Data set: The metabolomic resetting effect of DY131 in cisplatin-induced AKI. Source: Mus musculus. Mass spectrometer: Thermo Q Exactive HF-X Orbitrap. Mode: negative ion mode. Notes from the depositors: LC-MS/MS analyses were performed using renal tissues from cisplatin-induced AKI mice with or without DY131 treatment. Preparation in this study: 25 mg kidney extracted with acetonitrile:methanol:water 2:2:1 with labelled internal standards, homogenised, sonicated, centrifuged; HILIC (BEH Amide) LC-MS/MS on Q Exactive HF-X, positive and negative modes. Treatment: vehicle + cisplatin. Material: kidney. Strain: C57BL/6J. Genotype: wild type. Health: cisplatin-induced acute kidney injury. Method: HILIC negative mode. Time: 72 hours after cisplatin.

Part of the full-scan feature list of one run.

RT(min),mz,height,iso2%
5.40,179.055,1.9e6,-
5.40,215.032,1.3e6,-
5.40,113.023,8.7e5,-
5.40,242.051,8.1e5,-
5.40,239.077,7.2e5,-
5.40,161.045,3.6e5,-
5.45,180.065,1.7e6,-
5.46,117.018,3.2e5,-
5.49,146.045,4.9e5,-
5.53,135.029,1.5e6,-
5.54,114.055,4.1e6,-
5.56,134.046,1.7e6,-
5.56,212.032,4.5e5,-
5.60,142.974,5.3e5,-
5.62,156.989,1.2e8,7
5.62,352.944,1.0e7,23
5.62,254.968,7.2e6,14
5.62,450.921,6.4e6,27
5.62,548.899,2.6e6,40
5.62,646.874,1.6e6,44
5.62,744.851,7.6e5,-
5.62,408.911,5.9e5,-
5.62,686.809,4.4e5,-
5.62,310.934,3.9e5,-
5.62,784.786,3.4e5,-
5.63,156.449,3.1e5,-
5.68,134.046,2.1e6,-
5.68,224.165,5.3e5,-
5.71,173.056,3.1e5,-
5.79,102.055,1.2e6,-
5.82,179.055,4.8e5,-
5.83,135.029,2.5e6,-
5.83,125.017,3.1e5,-
5.87,187.097,8.3e5,-
5.88,171.102,6.7e5,-
5.88,167.020,5.9e5,-
5.90,99.007,3.1e5,-
5.99,131.034,4.5e5,-
6.01,193.985,8.8e5,-
6.02,172.024,4.1e5,-
6.07,108.011,4.9e5,-
6.07,294.029,4.2e5,5
6.09,103.002,1.5e6,-
6.12,135.970,4.1e5,-
6.13,245.042,2.7e6,-
6.13,179.055,5.6e5,-
6.16,88.039,2.2e7,-
6.16,130.061,1.2e7,-
6.16,283.113,4.9e6,-
6.16,170.042,2.7e6,-
6.16,112.050,8.7e5,-
6.16,152.043,8.4e5,-
6.18,212.064,1.3e7,-
6.18,294.068,2.8e6,-
6.18,376.071,2.3e6,-
6.18,458.074,1.7e6,-
6.18,540.075,9.4e5,-
6.18,234.046,7.1e5,-
6.18,316.049,6.9e5,-
6.19,141.016,1.7e8,1
6.19,223.019,2.0e7,-
6.19,305.022,1.9e7,-
6.19,387.026,1.2e7,-
6.19,469.028,6.0e6,-
6.19,551.031,2.6e6,-
6.19,633.033,1.8e6,-
6.19,345.015,1.2e6,-
6.19,181.008,1.2e6,-
6.19,263.012,9.2e5,-
6.19,427.017,7.9e5,-
6.19,574.992,7.6e5,-
6.19,656.996,7.0e5,-
6.19,127.000,6.7e5,-
6.19,410.987,6.2e5,-
6.19,492.990,5.9e5,-
6.19,509.021,5.6e5,-
6.19,122.021,5.2e5,-
6.19,738.999,3.9e5,-
6.19,143.990,3.6e5,-
6.21,99.005,1.3e6,-
6.21,328.984,3.3e5,-
6.22,220.118,8.1e5,-
6.22,146.081,4.2e5,-
6.22,224.165,3.3e5,-
6.24,195.050,5.3e6,-
6.24,200.053,4.1e5,-
6.25,118.050,3.2e6,-
6.25,165.039,3.3e5,-
6.33,135.970,4.7e5,-
6.36,165.018,1.6e6,-
6.36,227.067,1.3e6,-
6.36,121.028,3.9e5,-
6.36,159.029,3.5e5,-
6.39,228.087,5.5e5,-
6.41,74.024,1.6e6,-
6.41,146.965,7.2e5,-
6.41,156.027,3.4e5,-
6.44,103.002,1.4e6,-
6.47,224.022,1.3e6,-
6.47,159.065,3.1e5,-
